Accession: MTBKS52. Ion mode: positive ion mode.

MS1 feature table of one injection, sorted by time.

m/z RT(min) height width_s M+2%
484.497 14.61 1.0e1 4 -
605.604 14.62 1.4e1 4 -
553.558 14.62 1.3e1 6 -
662.678 14.62 1.2e1 4 -
548.535 14.63 1.8e1 4 -
534.503 14.63 1.6e1 6 -
588.559 14.63 1.4e1 4 -
672.638 14.63 8.1e0 4 -
606.606 14.65 2.3e1 6 -
568.590 14.65 1.3e1 5 -
532.510 14.65 1.2e1 4 -
506.476 14.65 2.3e1 10 -
312.270 14.65 2.1e1 6 -
608.626 14.65 2.0e1 9 -
610.636 14.65 1.8e1 7 -
664.693 14.65 1.4e1 4 -
616.592 14.65 1.0e1 7 -
604.583 14.66 2.0e1 7 -
144.984 14.66 2.0e1 7 -
543.196 14.66 1.2e1 5 -
512.428 14.66 8.1e0 4 -
186.988 14.67 3.7e1 8 -
453.805 14.67 1.4e1 3 -
638.676 14.67 9.1e0 4 -
504.450 14.68 8.1e0 7 -
270.603 14.69 2.6e1 5 -
478.452 14.69 1.5e1 4 -
647.637 14.69 9.1e0 5 -
549.526 14.69 8.2e0 4 -
433.244 14.70 1.6e1 3 -
554.584 14.70 1.4e1 7 -
137.967 14.70 1.1e1 4 -
141.986 14.71 5.1e1 6 -
538.546 14.71 2.6e1 6 -
290.616 14.71 2.5e1 3 -
380.345 14.71 1.8e1 4 -
632.638 14.71 1.5e1 8 -
582.614 14.71 1.4e1 5 -
146.987 14.71 9.7e0 3 -
715.199 14.71 9.3e0 7 -
682.141 14.71 8.1e0 5 -
506.489 14.71 2.0e1 5 -
622.645 14.71 1.8e1 5 -
607.597 14.71 1.4e1 3 -
117.965 14.71 1.1e1 5 -
145.962 14.72 2.4e1 3 -
965.543 14.72 2.3e1 5 -
526.540 14.72 1.8e1 3 -
101.971 14.72 8.4e0 9 -
540.203 14.73 3.4e1 9 -
467.278 14.73 3.0e1 6 -
641.128 14.73 2.2e1 8 -
100.964 14.73 1.3e1 3 -
664.667 14.73 1.2e1 3 -
102.095 14.73 1.0e1 5 -
508.493 14.74 2.5e1 5 -
165.996 14.74 1.9e1 7 -
506.276 14.75 3.2e1 6 -
496.496 14.75 2.3e1 5 -
578.582 14.75 2.0e1 4 -
537.527 14.75 1.4e1 5 -
138.973 14.75 1.3e1 5 -
244.894 14.75 1.2e1 4 -
620.631 14.76 2.4e1 4 -
492.465 14.76 2.1e1 5 -
598.643 14.76 1.1e1 5 -
141.000 14.76 4.5e1 21 -
564.559 14.76 2.6e1 3 -
284.916 14.76 2.6e1 4 -
592.596 14.76 2.1e1 4 -
454.442 14.76 1.5e1 5 -
540.194 14.77 3.5e1 3 -
965.568 14.77 2.6e1 3 -
338.347 14.77 2.2e1 4 -
291.613 14.77 1.4e1 4 -
640.140 14.77 1.3e1 8 -
647.621 14.77 1.2e1 5 -
605.573 14.77 1.1e1 3 -
140.964 14.77 8.9e0 5 -
182.965 14.78 4.4e1 4 -
522.507 14.78 2.7e1 2 -
610.627 14.78 2.3e1 8 -
967.559 14.78 1.3e1 3 -
530.476 14.78 1.1e1 6 -
579.584 14.78 1.1e1 5 -
567.565 14.78 9.1e0 4 -
685.148 14.79 2.6e1 7 -
590.578 14.79 2.3e1 8 -
101.508 14.79 2.2e1 8 -
110.020 14.79 1.9e1 18 -
536.188 14.79 1.6e1 12 -
650.653 14.79 1.5e1 6 -
624.656 14.79 1.4e1 5 -
290.614 14.80 3.1e1 5 -
312.273 14.81 3.2e1 6 -
468.455 14.81 2.5e1 6 -
566.565 14.81 2.4e1 4 -
574.545 14.81 1.9e1 3 -
470.481 14.81 1.5e1 4 -
580.218 14.81 1.3e1 6 -
125.973 14.81 1.0e1 3 -
526.439 14.81 8.1e0 7 -
639.126 14.82 3.2e1 7 -
622.631 14.82 3.0e1 3 -
634.630 14.82 2.4e1 4 -
302.982 14.82 2.1e1 4 -
619.607 14.82 1.5e1 5 -
456.470 14.82 1.1e1 4 -
497.488 14.82 1.0e1 5 -
271.101 14.82 4.6e1 14 -
144.983 14.82 1.9e1 4 -
502.431 14.82 1.1e1 4 -
583.608 14.82 1.1e1 3 -
540.203 14.83 3.8e1 5 -
290.617 14.83 2.9e1 7 -
604.576 14.83 1.6e1 5 -
512.420 14.83 1.0e1 5 -
666.672 14.83 9.9e0 5 -
115.969 14.84 3.8e1 15 -
576.561 14.84 2.9e1 6 -
685.121 14.84 2.4e1 6 -
269.103 14.84 1.4e1 7 -
286.911 14.85 1.7e1 4 -
543.199 14.85 1.4e1 3 -
102.506 14.85 1.1e1 5 -
541.206 14.86 5.5e1 18 -
578.575 14.86 2.1e1 5 -
291.619 14.86 1.4e1 7 -
117.961 14.86 1.3e1 6 -
271.104 14.87 3.9e1 4 -
223.998 14.87 2.6e1 6 -
506.272 14.87 3.5e1 6 -
510.508 14.87 3.5e1 5 -
282.288 14.87 2.9e1 4 -
540.562 14.87 1.8e1 5 -
452.415 14.87 1.7e1 3 -
102.129 14.87 9.3e0 6 -
524.529 14.88 3.2e1 7 -
504.468 14.88 2.3e1 5 -
256.921 14.88 1.8e1 5 -
563.532 14.88 1.5e1 6 -
522.512 14.89 2.8e1 5 -
622.631 14.89 2.5e1 4 -
590.567 14.89 2.4e1 6 -
620.633 14.89 2.2e1 4 -
536.531 14.89 2.1e1 4 -
286.915 14.89 1.6e1 5 -
645.628 14.89 1.0e1 5 -
496.488 14.90 3.3e1 7 -
594.603 14.90 2.6e1 16 -
578.211 14.91 1.9e1 6 -
453.796 14.91 1.8e1 5 -
113.965 14.91 1.1e1 4 -
482.478 14.92 2.9e1 5 -
480.464 14.92 2.3e1 3 -
581.582 14.92 1.7e1 7 -
183.974 14.92 1.0e1 4 -
149.031 14.92 8.1e0 4 -
540.199 14.93 2.7e1 4 -
618.604 14.93 2.0e1 11 -
493.464 14.93 1.0e1 7 -
532.502 14.93 2.2e1 10 -
646.629 14.93 2.1e1 6 -
470.476 14.93 1.4e1 4 -
569.618 14.93 1.2e1 5 -
678.696 14.94 1.5e1 7 -
433.241 14.94 1.0e1 4 -
522.519 14.95 3.5e1 9 -
566.574 14.95 2.9e1 7 -
244.891 14.95 2.2e1 8 -
537.530 14.95 1.5e1 2 -
454.428 14.95 1.3e1 5 -
706.707 14.95 9.5e0 8 -
241.893 14.96 2.5e1 6 -
644.618 14.96 2.3e1 13 -
114.018 14.96 2.1e1 5 -
619.610 14.96 1.2e1 3 -
270.613 14.96 1.2e1 5 -
604.601 14.97 2.7e1 4 -
664.681 14.97 2.0e1 7 -
632.634 14.97 1.8e1 6 -
688.708 14.97 1.6e1 3 -
677.694 14.97 1.0e1 3 -
144.987 14.98 4.1e1 9 -
482.486 14.98 3.3e1 3 -
580.600 14.98 3.2e1 7 -
650.671 14.98 2.4e1 6 -
484.497 14.98 2.1e1 6 -
507.486 14.98 1.7e1 4 -
534.517 14.98 2.9e1 3 -
636.644 14.98 2.6e1 4 -
182.196 14.98 1.8e1 4 -
290.615 14.98 1.2e1 3 -
142.991 14.99 3.2e1 3 -
511.509 14.99 1.5e1 5 -
676.712 14.99 9.3e0 4 -
620.618 15.00 3.1e1 6 -
526.552 15.00 2.8e1 3 -
494.476 15.00 2.7e1 19 -
114.015 15.00 2.2e1 4 -
